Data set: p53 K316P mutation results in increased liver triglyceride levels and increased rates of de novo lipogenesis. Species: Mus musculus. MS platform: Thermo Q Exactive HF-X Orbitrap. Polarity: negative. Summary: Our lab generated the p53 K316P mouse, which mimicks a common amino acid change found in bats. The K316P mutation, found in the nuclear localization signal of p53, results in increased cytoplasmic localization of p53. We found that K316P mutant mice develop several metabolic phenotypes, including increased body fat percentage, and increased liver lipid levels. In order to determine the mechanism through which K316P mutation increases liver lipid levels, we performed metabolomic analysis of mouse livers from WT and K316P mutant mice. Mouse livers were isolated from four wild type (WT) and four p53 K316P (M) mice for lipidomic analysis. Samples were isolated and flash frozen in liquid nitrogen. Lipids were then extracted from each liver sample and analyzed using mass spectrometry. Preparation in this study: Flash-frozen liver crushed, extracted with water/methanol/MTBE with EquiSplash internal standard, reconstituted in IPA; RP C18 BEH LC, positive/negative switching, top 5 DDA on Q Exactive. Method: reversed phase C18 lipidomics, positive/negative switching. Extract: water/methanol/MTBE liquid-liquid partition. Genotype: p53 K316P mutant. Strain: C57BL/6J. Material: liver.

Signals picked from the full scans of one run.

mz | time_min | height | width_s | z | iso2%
1716.5383 | 15.70 | 2.2e5 | 23 | - | -
356.9978 | 15.70 | 1.3e5 | 37 | - | -
490.9947 | 15.70 | 1.3e5 | 12 | - | -
394.9947 | 15.70 | 1.1e5 | 17 | - | -
783.5009 | 15.70 | 1.0e5 | 23 | - | -
1718.5432 | 15.72 | 2.0e5 | 23 | - | -
254.9864 | 15.72 | 1.8e5 | 28 | - | -
581.5273 | 15.72 | 1.7e5 | 103 | - | -
743.5445 | 15.72 | 1.6e5 | 83 | - | -
791.5440 | 15.72 | 1.5e5 | 29 | - | -
308.9974 | 15.72 | 1.3e5 | 28 | - | -
298.0723 | 15.72 | 1.3e5 | 27 | - | -
523.0009 | 15.72 | 1.2e5 | 10 | - | -
487.0201 | 15.72 | 1.2e5 | 15 | - | -
379.0007 | 15.72 | 1.0e5 | 8 | - | -
431.0130 | 15.72 | 1.0e5 | 15 | - | -
374.9880 | 15.72 | 9.8e4 | 23 | - | -
439.0014 | 15.72 | 9.7e4 | 22 | - | -
423.0074 | 15.72 | 9.3e4 | 12 | - | -
311.1691 | 15.74 | 1.1e6 | 174 | - | -
1523.2699 | 15.74 | 3.1e5 | 7 | 1 | -
676.7070 | 15.74 | 1.8e5 | 30 | - | -
669.4582 | 15.74 | 1.5e5 | 22 | - | -
529.0103 | 15.74 | 1.1e5 | 11 | - | -
372.9911 | 15.74 | 1.1e5 | 15 | - | -
552.9919 | 15.74 | 1.0e5 | 8 | - | -
397.2269 | 15.77 | 4.4e5 | 161 | - | -
326.9884 | 15.77 | 1.4e5 | 81 | - | -
1026.0961 | 15.77 | 1.3e5 | 8 | - | -
985.0546 | 15.77 | 1.2e5 | 12 | - | -
354.2042 | 15.77 | 1.2e5 | 55 | - | -
465.0170 | 15.77 | 1.0e5 | 15 | - | -
353.0040 | 15.77 | 7.4e4 | 7 | - | -
854.5935 | 15.79 | 3.5e5 | 67 | - | -
218.7288 | 15.79 | 2.7e5 | 10 | - | -
704.7377 | 15.79 | 2.0e5 | 45 | - | -
1782.5847 | 15.79 | 1.4e5 | 19 | - | -
675.4980 | 15.79 | 1.3e5 | 7 | - | -
1393.1758 | 15.79 | 1.3e5 | 22 | - | -
492.9920 | 15.79 | 1.1e5 | 19 | - | -
